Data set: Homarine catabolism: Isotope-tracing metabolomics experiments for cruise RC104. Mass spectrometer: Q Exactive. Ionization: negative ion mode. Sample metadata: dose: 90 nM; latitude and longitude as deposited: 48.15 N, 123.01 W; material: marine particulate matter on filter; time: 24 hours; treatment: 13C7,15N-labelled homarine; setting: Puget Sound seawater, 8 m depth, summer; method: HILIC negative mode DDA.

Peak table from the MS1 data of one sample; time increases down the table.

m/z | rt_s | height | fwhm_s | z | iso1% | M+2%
61.0262 | 134 | 1.6e4 | 24 | - | - | -
244.9056 | 134 | 1.4e4 | 27 | - | - | -
61.0005 | 136 | 1.2e5 | 8 | - | - | -
112.9844 | 136 | 3.5e4 | 29 | - | - | -
153.0547 | 136 | 2.1e4 | 21 | - | - | -
334.1771 | 136 | 1.8e4 | 14 | - | - | -
93.0177 | 136 | 1.6e4 | 23 | - | - | -
316.1664 | 136 | 1.6e4 | 10 | - | - | -
249.1129 | 136 | 1.5e4 | 16 | - | - | -
93.0001 | 137 | 2.9e4 | 14 | - | - | -
287.1289 | 137 | 2.7e4 | 12 | - | - | -
185.1176 | 137 | 2.4e4 | 32 | - | - | -
74.9895 | 137 | 2.4e4 | 17 | - | - | -
61.0165 | 137 | 2.3e4 | 17 | - | - | -
123.0804 | 137 | 2.0e4 | 16 | - | - | -
305.1240 | 138 | 7.9e4 | 8 | - | - | -
301.2019 | 138 | 7.6e4 | 11 | - | - | -
163.0391 | 138 | 4.4e4 | 11 | - | - | -
299.1862 | 138 | 4.1e4 | 12 | - | - | -
167.0705 | 138 | 3.0e4 | 32 | - | - | -
151.0391 | 138 | 3.0e4 | 24 | - | - | -
153.0183 | 138 | 1.9e4 | 23 | - | - | -
61.0011 | 140 | 7.0e4 | 7 | - | - | -
300.1929 | 140 | 6.7e4 | 11 | - | - | -
330.2034 | 140 | 4.7e4 | 12 | - | - | -
401.2402 | 140 | 3.3e4 | 10 | - | - | -
371.2297 | 140 | 3.0e4 | 11 | - | - | -
179.0541 | 140 | 2.8e4 | 8 | - | - | -
195.0657 | 140 | 2.7e4 | 12 | - | - | -
337.1504 | 140 | 2.7e4 | 5 | - | - | -
213.9633 | 140 | 2.6e4 | 17 | - | - | -
223.0607 | 140 | 2.4e4 | 9 | - | - | -
364.1878 | 140 | 2.3e4 | 16 | - | - | -
273.0980 | 140 | 2.2e4 | 11 | - | - | -
164.0344 | 140 | 2.0e4 | 39 | - | - | -
141.0003 | 141 | 7.6e4 | 10 | - | - | -
171.0112 | 141 | 4.6e4 | 12 | - | - | -
247.1120 | 141 | 3.9e4 | 8 | - | - | -
241.0714 | 141 | 3.8e4 | 12 | - | - | -
224.9847 | 141 | 3.6e4 | 26 | - | - | -
97.0282 | 141 | 3.6e4 | 8 | - | - | -
327.1352 | 141 | 2.8e4 | 10 | - | - | -
225.0763 | 141 | 2.6e4 | 16 | - | - | -
391.1986 | 141 | 2.2e4 | 8 | - | - | -
239.0922 | 141 | 1.8e4 | 37 | - | - | -
187.0969 | 141 | 1.7e4 | 11 | - | - | -
236.1245 | 141 | 1.4e4 | 41 | - | - | -
229.0715 | 141 | 1.4e4 | 17 | - | - | -
61.0007 | 143 | 1.2e5 | 14 | - | - | -
173.1175 | 143 | 1.1e5 | 5 | - | - | -
215.1395 | 143 | 1.0e5 | 7 | - | - | -
131.0703 | 143 | 7.9e4 | 5 | - | - | -
169.0861 | 143 | 7.8e4 | 7 | - | - | -
149.0962 | 143 | 6.4e4 | 5 | - | - | -
135.0441 | 143 | 6.0e4 | 7 | - | - | -
316.1255 | 143 | 5.9e4 | 8 | - | - | -
113.0596 | 143 | 5.5e4 | 8 | - | - | -
286.1772 | 143 | 5.4e4 | 7 | - | - | -
109.0647 | 143 | 5.4e4 | 7 | - | - | -
165.0912 | 143 | 5.3e4 | 7 | - | - | -
357.2142 | 143 | 4.5e4 | 8 | - | - | -
387.2247 | 143 | 4.1e4 | 7 | - | - | -
316.1878 | 143 | 4.0e4 | 7 | - | - | -
139.0060 | 143 | 3.7e4 | 24 | - | - | -
353.1603 | 143 | 3.3e4 | 9 | - | - | -
211.0971 | 143 | 3.2e4 | 14 | - | - | -
379.1157 | 143 | 3.1e4 | 9 | - | - | -
422.6694 | 143 | 2.9e4 | 8 | - | - | -
111.0439 | 143 | 2.5e4 | 9 | - | - | -
215.0920 | 143 | 2.5e4 | 11 | - | - | -
111.0803 | 143 | 2.3e4 | 5 | - | - | -
395.1707 | 143 | 2.2e4 | 9 | - | - | -
309.1342 | 143 | 2.1e4 | 10 | - | - | -
259.0822 | 143 | 2.0e4 | 12 | - | - | -
107.0490 | 143 | 2.0e4 | 22 | - | - | -
318.1490 | 143 | 1.9e4 | 7 | - | - | -
323.1499 | 143 | 1.4e4 | 15 | - | - | -
139.0026 | 143 | 1.4e4 | 15 | - | - | -
205.0866 | 143 | 1.4e4 | 10 | - | - | -
199.0606 | 144 | 1.1e5 | 7 | - | - | -
208.1100 | 144 | 1.0e5 | 5 | - | - | -
293.1507 | 144 | 1.0e5 | 5 | 1 | 22 | -
215.1178 | 144 | 8.1e4 | 5 | - | - | -
383.2074 | 144 | 7.0e4 | 8 | - | - | -
197.0812 | 144 | 5.7e4 | 37 | - | - | -
355.1762 | 144 | 5.5e4 | 5 | - | - | -
339.1810 | 144 | 5.5e4 | 7 | - | - | -
143.0704 | 144 | 5.2e4 | 7 | - | - | -
431.2434 | 144 | 4.8e4 | 7 | - | - | -
199.1046 | 144 | 4.6e4 | 8 | - | - | -
311.1500 | 144 | 4.3e4 | 11 | - | - | -
115.0389 | 144 | 4.2e4 | 15 | - | - | -
341.1966 | 144 | 4.2e4 | 5 | - | - | -
397.1867 | 144 | 4.1e4 | 7 | - | - | -
127.0389 | 144 | 3.8e4 | 5 | - | - | -
327.1448 | 144 | 3.7e4 | 8 | - | - | -
159.1018 | 144 | 3.4e4 | 8 | - | - | -
265.1193 | 144 | 3.0e4 | 4 | - | - | -
201.0762 | 144 | 2.9e4 | 13 | - | - | -
185.0812 | 144 | 2.9e4 | 12 | - | - | -
171.0652 | 144 | 2.9e4 | 5 | - | - | -
169.0497 | 144 | 2.9e4 | 7 | - | - | -
399.2020 | 144 | 2.8e4 | 7 | - | - | -
313.1656 | 144 | 2.7e4 | 9 | - | - | -
281.1393 | 144 | 2.6e4 | 32 | - | - | -
239.1284 | 144 | 2.6e4 | 4 | - | - | -
255.1236 | 144 | 2.5e4 | 7 | - | - | -
458.2620 | 144 | 2.5e4 | 7 | - | - | -
391.1610 | 144 | 2.4e4 | 7 | - | - | -
187.0605 | 144 | 2.4e4 | 19 | - | - | -
428.2511 | 144 | 2.4e4 | 7 | - | - | -
223.0970 | 144 | 2.3e4 | 5 | - | - | -
257.1030 | 144 | 2.2e4 | 11 | - | - | -
241.1079 | 144 | 2.1e4 | 7 | - | - | -
127.0754 | 144 | 2.1e4 | 11 | - | - | -
343.1985 | 144 | 1.9e4 | 5 | - | - | -
243.0871 | 144 | 1.8e4 | 15 | - | - | -
243.1236 | 144 | 1.7e4 | 8 | - | - | -
267.1237 | 144 | 1.7e4 | 43 | - | - | -
139.0503 | 144 | 1.7e4 | 9 | - | - | -
123.0440 | 144 | 1.6e4 | 22 | - | - | -
269.1395 | 144 | 1.6e4 | 9 | - | - | -
99.0439 | 144 | 1.5e4 | 39 | - | - | -
265.1291 | 145 | 9.1e4 | 6 | - | - | -
121.0508 | 145 | 8.2e4 | 8 | - | - | -
122.0348 | 145 | 5.2e4 | 8 | - | - | -
179.0706 | 145 | 3.4e4 | 7 | - | - | -
141.0546 | 145 | 3.1e4 | 16 | - | - | -
314.0844 | 145 | 2.8e4 | 5 | - | - | -
137.0234 | 145 | 2.5e4 | 21 | - | - | -
247.1184 | 145 | 2.5e4 | 9 | - | - | -
92.0204 | 145 | 2.2e4 | 17 | - | - | -
248.9731 | 145 | 1.6e4 | 7 | - | - | -
125.8991 | 145 | 1.4e4 | 30 | - | - | -
177.0185 | 145 | 1.4e4 | 20 | - | - | -
103.0388 | 145 | 1.4e4 | 9 | - | - | -
178.0263 | 147 | 2.7e4 | 9 | - | - | -
131.0597 | 147 | 2.6e4 | 6 | - | - | -
171.0666 | 147 | 2.4e4 | 12 | - | - | -
212.1229 | 147 | 1.9e4 | 31 | - | - | -
209.0449 | 148 | 4.1e4 | 13 | - | - | -
357.0617 | 148 | 3.0e4 | 9 | - | - | -
90.9323 | 148 | 2.1e4 | 56 | - | - | -
61.0006 | 149 | 1.2e5 | 5 | - | - | -
143.9146 | 149 | 6.5e4 | 33 | - | - | -
102.0548 | 149 | 6.1e4 | 90 | - | - | -
94.9918 | 149 | 1.5e4 | 64 | - | - | -
96.9588 | 150 | 6.7e4 | 76 | - | - | -
121.0283 | 150 | 6.3e4 | 27 | - | - | -
138.9094 | 150 | 3.2e4 | 20 | - | - | -
100.9247 | 150 | 1.4e4 | 17 | - | - | -
90.9701 | 152 | 9.0e4 | 77 | - | - | -
222.9143 | 152 | 2.0e4 | 64 | - | - | -
244.8745 | 152 | 1.7e4 | 21 | - | - | -
194.9052 | 153 | 9.7e4 | 29 | - | - | -
122.9664 | 153 | 8.9e4 | 183 | - | - | -
141.0004 | 153 | 6.6e4 | 14 | - | - | -
178.9022 | 153 | 2.5e4 | 33 | - | - | -
195.9052 | 153 | 1.8e4 | 17 | - | - | -
166.9565 | 155 | 4.1e4 | 183 | - | - | -
114.0185 | 155 | 2.9e4 | 16 | - | - | -
162.9592 | 156 | 9.1e4 | 180 | - | - | -
82.0285 | 156 | 9.0e4 | 24 | - | - | -
61.1149 | 156 | 8.4e4 | 7 | - | - | -
65.0132 | 156 | 5.2e4 | 21 | - | - | -
212.8738 | 156 | 4.9e4 | 9 | - | - | -
211.2795 | 156 | 4.8e4 | 29 | - | - | -
163.0617 | 156 | 4.3e4 | 13 | - | - | -
97.0395 | 156 | 3.2e4 | 16 | - | - | -
212.0259 | 156 | 1.9e4 | 19 | - | - | -
132.0193 | 156 | 1.7e4 | 31 | - | - | -
161.0460 | 156 | 1.6e4 | 18 | - | - | -
61.0030 | 156 | 1.5e4 | 70 | - | - | -
120.0555 | 157 | 9.8e4 | 16 | - | - | -
92.0241 | 157 | 9.6e4 | 16 | - | - | -
105.0445 | 157 | 9.6e4 | 9 | - | - | -
107.0432 | 157 | 7.3e4 | 17 | - | - | -
123.0552 | 157 | 7.0e4 | 25 | - | - | -
136.0506 | 157 | 7.0e4 | 16 | - | - | -
134.0349 | 157 | 7.0e4 | 17 | - | - | -
130.0399 | 157 | 6.0e4 | 9 | - | - | -
118.0399 | 157 | 5.9e4 | 9 | - | - | -
157.0510 | 157 | 5.8e4 | 5 | - | - | -
121.0508 | 157 | 5.8e4 | 9 | - | - | -
131.0352 | 157 | 5.7e4 | 11 | - | - | -
150.0663 | 157 | 5.7e4 | 15 | - | - | -
110.0348 | 157 | 4.9e4 | 12 | - | - | -
95.0238 | 157 | 4.5e4 | 16 | - | - | -
212.0174 | 157 | 4.0e4 | 39 | - | - | -
159.0667 | 157 | 3.8e4 | 13 | - | - | -
65.9973 | 157 | 3.7e4 | 68 | - | - | -
175.0618 | 157 | 3.4e4 | 7 | - | - | -
177.0774 | 157 | 3.2e4 | 20 | - | - | -
144.0557 | 157 | 3.2e4 | 12 | - | - | -
147.0667 | 157 | 3.1e4 | 21 | - | - | -
108.0191 | 157 | 3.0e4 | 17 | - | - | -
137.0346 | 157 | 2.8e4 | 8 | - | - | -
172.0620 | 157 | 2.8e4 | 7 | - | - | -
134.0712 | 157 | 2.7e4 | 9 | - | - | -
121.0396 | 157 | 2.7e4 | 23 | - | - | -
94.0286 | 157 | 2.4e4 | 23 | - | - | -
160.0507 | 157 | 2.2e4 | 9 | - | - | -
149.0459 | 157 | 2.1e4 | 38 | - | - | -
127.0502 | 157 | 2.0e4 | 41 | - | - | -
133.0397 | 157 | 1.9e4 | 7 | - | - | -
146.0350 | 157 | 1.5e4 | 34 | - | - | -
160.9534 | 157 | 1.4e4 | 72 | - | - | -
122.0333 | 158 | 3.4e4 | 9 | - | - | -
156.9422 | 158 | 3.4e4 | 16 | - | - | -
61.0169 | 158 | 3.3e4 | 5 | - | - | -
146.0714 | 158 | 3.2e4 | 26 | - | - | -
173.0825 | 158 | 3.1e4 | 9 | - | - | -
93.0082 | 158 | 2.6e4 | 16 | - | - | -
61.0140 | 158 | 1.7e4 | 47 | - | - | -
61.0023 | 158 | 1.5e4 | 37 | - | - | -
141.0004 | 160 | 7.2e4 | 12 | 1 | 13 | -
133.0509 | 160 | 5.9e4 | 16 | - | - | -
119.0603 | 160 | 2.2e4 | 28 | - | - | -
294.9035 | 161 | 3.0e4 | 110 | - | - | -
76.9868 | 161 | 2.6e4 | 43 | - | - | -
101.0344 | 161 | 2.0e4 | 27 | - | - | -
111.0552 | 163 | 5.3e4 | 16 | - | - | -
68.0129 | 163 | 4.5e4 | 24 | - | - | -
188.9387 | 164 | 7.3e4 | 178 | - | - | -
134.8936 | 164 | 3.2e4 | 16 | - | - | -
250.0365 | 164 | 1.5e4 | 20 | - | - | -
118.9409 | 164 | 1.5e4 | 24 | - | - | -
228.9316 | 165 | 6.4e4 | 168 | - | - | -
124.0505 | 165 | 5.0e4 | 25 | - | - | -
94.0286 | 165 | 2.6e4 | 12 | - | - | -
61.0166 | 165 | 2.3e4 | 9 | - | - | -
171.0669 | 166 | 6.5e4 | 16 | - | - | -
157.0511 | 166 | 6.1e4 | 16 | - | - | -
147.0666 | 166 | 5.3e4 | 12 | - | - | -
186.0778 | 166 | 4.1e4 | 15 | - | - | -
162.0664 | 166 | 3.5e4 | 47 | - | - | -
161.0823 | 166 | 2.4e4 | 13 | - | - | -
108.0385 | 166 | 1.9e4 | 21 | - | - | -
183.0664 | 166 | 1.6e4 | 7 | - | - | -
109.0094 | 168 | 6.8e4 | 30 | - | - | -
88.0391 | 168 | 6.3e4 | 260 | - | - | -
162.9021 | 168 | 1.5e4 | 33 | - | - | -
334.8960 | 169 | 1.7e4 | 26 | - | - | -
125.8987 | 169 | 1.5e4 | 65 | - | - | -
121.0283 | 172 | 7.9e4 | 17 | - | - | -
90.0085 | 172 | 2.5e4 | 36 | - | - | -
189.0775 | 172 | 2.3e4 | 29 | - | - | -
189.0173 | 172 | 1.8e4 | 21 | - | - | -
123.0188 | 172 | 1.6e4 | 36 | - | - | -
310.8775 | 172 | 1.6e4 | 33 | - | - | -
241.0828 | 173 | 5.0e4 | 30 | - | - | -
61.0168 | 173 | 2.8e4 | 19 | - | - | -
74.0235 | 173 | 1.8e4 | 61 | - | - | -
61.0255 | 173 | 1.7e4 | 42 | - | - | -
138.9405 | 173 | 1.6e4 | 37 | - | - | -
156.0558 | 174 | 1.7e4 | 14 | - | - | -
135.0553 | 174 | 1.5e4 | 53 | - | - | -
164.0457 | 174 | 1.5e4 | 33 | - | - | -
158.0463 | 174 | 1.5e4 | 14 | - | - | -
128.0446 | 174 | 1.4e4 | 29 | - | - | -
156.9955 | 176 | 1.8e4 | 20 | - | - | -
95.9844 | 176 | 1.5e4 | 20 | - | - | -
244.8745 | 176 | 1.5e4 | 13 | - | - | -
121.0283 | 177 | 1.1e5 | 29 | - | - | -
126.0315 | 177 | 1.5e4 | 21 | - | - | -
61.1150 | 180 | 7.8e4 | 17 | - | - | -
69.0082 | 180 | 1.6e4 | 13 | - | - | -
304.0785 | 181 | 7.0e4 | 37 | - | - | -
154.9976 | 181 | 1.5e4 | 34 | - | - | -
152.9854 | 183 | 5.0e4 | 27 | - | - | -
66.0085 | 183 | 2.1e4 | 8 | - | - | -
165.0773 | 183 | 2.0e4 | 58 | - | - | -
182.9306 | 183 | 1.6e4 | 73 | - | - | -
212.0172 | 185 | 3.9e4 | 25 | - | - | -
212.1230 | 185 | 1.7e4 | 47 | - | - | -
204.9126 | 186 | 3.9e4 | 180 | - | - | -
171.0669 | 186 | 2.7e4 | 8 | - | - | -
61.0168 | 189 | 3.0e4 | 17 | - | - | -
182.0121 | 190 | 3.9e4 | 23 | - | - | -
124.9903 | 191 | 5.1e4 | 28 | - | - | -
172.9571 | 191 | 3.9e4 | 52 | - | - | -
127.0026 | 191 | 2.5e4 | 33 | - | - | -
99.0439 | 191 | 1.6e4 | 31 | - | - | -
244.9055 | 193 | 2.8e4 | 13 | - | - | -
272.0186 | 193 | 1.6e4 | 55 | - | - | -
103.9190 | 193 | 1.6e4 | 46 | - | - | -
212.1094 | 193 | 1.5e4 | 13 | - | - | -
145.0509 | 194 | 7.1e4 | 8 | - | - | -
133.0509 | 194 | 3.8e4 | 9 | - | - | -
138.9405 | 194 | 1.9e4 | 11 | - | - | -
101.0232 | 194 | 1.8e4 | 44 | - | - | -
245.0665 | 194 | 1.7e4 | 19 | - | - | -
150.0299 | 194 | 1.4e4 | 18 | - | - | -
212.0256 | 195 | 1.9e4 | 68 | - | - | -
211.0621 | 195 | 1.6e4 | 30 | - | - | -
115.0057 | 195 | 1.4e4 | 59 | - | - | -
61.1149 | 197 | 6.9e4 | 11 | - | - | -
145.0510 | 198 | 1.1e5 | 4 | - | - | -
138.0662 | 198 | 4.1e4 | 9 | - | - | -
212.0176 | 198 | 3.9e4 | 14 | - | - | -
171.0666 | 198 | 3.0e4 | 12 | - | - | -
116.0243 | 198 | 2.3e4 | 11 | - | - | -
113.0345 | 198 | 2.1e4 | 19 | - | - | -
84.0190 | 198 | 1.6e4 | 9 | - | - | -
104.0242 | 198 | 1.5e4 | 9 | - | - | -
265.1292 | 200 | 3.6e4 | 30 | - | - | -
95.9748 | 201 | 5.0e4 | 105 | - | - | -
61.0131 | 201 | 1.5e4 | 32 | - | - | -
157.0861 | 202 | 1.1e5 | 42 | - | - | -
117.0545 | 205 | 1.7e4 | 54 | - | - | -
164.0014 | 206 | 1.6e4 | 24 | - | - | -
118.0399 | 208 | 5.1e4 | 8 | - | - | -
130.0400 | 208 | 4.9e4 | 8 | - | - | -
171.0668 | 208 | 4.3e4 | 6 | - | - | -
157.0510 | 208 | 3.8e4 | 25 | - | - | -
133.0495 | 209 | 4.2e4 | 21 | - | - | -
355.1874 | 209 | 1.8e4 | 37 | - | - | -
201.1239 | 212 | 9.4e4 | 40 | - | - | -
141.0004 | 213 | 7.3e4 | 55 | - | - | -
212.1313 | 213 | 4.1e4 | 36 | - | - | -
61.1150 | 214 | 6.7e4 | 6 | - | - | -
250.0365 | 214 | 1.4e4 | 47 | - | - | -
61.0165 | 215 | 2.4e4 | 7 | - | - | -
133.9906 | 218 | 3.0e4 | 17 | - | - | -
154.9464 | 218 | 1.8e4 | 124 | - | - | -
236.1246 | 218 | 1.6e4 | 62 | - | - | -
171.1018 | 218 | 1.4e4 | 45 | - | - | -
126.9039 | 220 | 2.5e4 | 27 | - | - | -
167.0705 | 220 | 1.7e4 | 30 | - | - | -
235.9533 | 220 | 1.4e4 | 33 | - | - | -
145.0509 | 221 | 1.1e5 | 6 | - | - | -
92.0241 | 221 | 8.6e4 | 19 | - | - | -
65.0132 | 221 | 6.6e4 | 12 | - | - | -
148.0507 | 221 | 6.0e4 | 17 | - | - | -
124.0505 | 221 | 5.7e4 | 12 | - | - | -
163.0617 | 221 | 4.8e4 | 16 | - | - | -
150.0663 | 221 | 4.8e4 | 16 | - | - | -
68.0129 | 221 | 4.6e4 | 21 | - | - | -
138.0662 | 221 | 3.7e4 | 11 | - | - | -
147.0665 | 221 | 3.5e4 | 10 | - | - | -
186.0777 | 221 | 3.4e4 | 12 | - | - | -
108.0555 | 221 | 3.2e4 | 12 | - | - | -
76.9868 | 221 | 2.2e4 | 19 | - | - | -
133.0397 | 221 | 1.8e4 | 31 | - | - | -
119.0239 | 221 | 1.6e4 | 13 | - | - | -
138.0298 | 221 | 1.5e4 | 15 | - | - | -
156.0557 | 221 | 1.4e4 | 13 | - | - | -
196.9100 | 222 | 6.5e4 | 23 | - | - | -
61.1149 | 224 | 8.1e4 | 8 | - | - | -
121.0283 | 224 | 3.9e4 | 15 | - | - | -
107.9329 | 224 | 1.4e4 | 122 | - | - | -
157.0511 | 225 | 3.9e4 | 16 | - | - | -
66.0085 | 225 | 2.1e4 | 16 | - | - | -
145.0510 | 226 | 9.4e4 | 11 | - | - | -
120.0555 | 226 | 7.4e4 | 18 | - | - | -
130.0399 | 226 | 6.3e4 | 12 | - | - | -
131.0352 | 226 | 5.6e4 | 8 | - | - | -
121.0508 | 226 | 5.2e4 | 16 | - | - | -
172.9570 | 226 | 4.6e4 | 47 | - | - | -
118.0399 | 226 | 4.4e4 | 18 | - | - | -
171.0668 | 226 | 4.3e4 | 17 | - | - | -
159.0667 | 226 | 4.1e4 | 11 | - | - | -
111.0552 | 226 | 4.1e4 | 22 | - | - | -
147.0666 | 226 | 3.6e4 | 6 | - | - | -
122.0348 | 226 | 3.5e4 | 17 | - | - | -
96.0554 | 226 | 3.0e4 | 13 | - | - | -
175.0618 | 226 | 2.3e4 | 19 | - | - | -
152.0456 | 226 | 2.1e4 | 16 | - | - | -
116.0242 | 226 | 1.8e4 | 12 | - | - | -
135.0666 | 226 | 1.8e4 | 25 | - | - | -
110.0429 | 226 | 1.8e4 | 13 | - | - | -
146.0350 | 226 | 1.7e4 | 12 | - | - | -
250.0944 | 226 | 1.7e4 | 34 | - | - | -
165.0773 | 226 | 1.7e4 | 18 | - | - | -
113.0345 | 226 | 1.6e4 | 21 | - | - | -
107.0368 | 226 | 1.5e4 | 12 | - | - | -
99.0075 | 226 | 1.5e4 | 44 | - | - | -
109.0283 | 226 | 1.5e4 | 57 | - | - | -
94.9125 | 226 | 1.4e4 | 24 | - | - | -
141.0003 | 228 | 7.8e4 | 10 | - | - | -
133.0509 | 228 | 5.2e4 | 12 | - | - | -
74.0235 | 228 | 1.4e4 | 40 | - | - | -
61.1150 | 229 | 9.3e4 | 9 | - | - | -
211.2794 | 229 | 5.0e4 | 15 | - | - | -
212.8739 | 229 | 4.8e4 | 18 | - | - | -
212.0188 | 229 | 3.3e4 | 7 | - | - | -
153.0183 | 229 | 2.1e4 | 19 | - | - | -
133.9436 | 230 | 1.5e4 | 45 | - | - | -
156.9955 | 232 | 3.9e4 | 7 | - | - | -
132.0192 | 232 | 1.6e4 | 39 | - | - | -
212.0548 | 233 | 8.9e4 | 16 | - | - | -
231.1346 | 233 | 6.0e4 | 55 | - | - | -
212.1317 | 233 | 3.9e4 | 17 | - | - | -
143.0340 | 233 | 1.8e4 | 40 | - | - | -
173.0447 | 236 | 2.4e4 | 16 | - | - | -
188.0920 | 236 | 1.7e4 | 50 | - | - | -
136.9903 | 237 | 3.4e4 | 24 | - | - | -
279.1350 | 237 | 1.5e4 | 23 | - | - | -
212.0171 | 238 | 4.0e4 | 17 | - | - | -
233.0663 | 238 | 3.9e4 | 31 | - | - | -
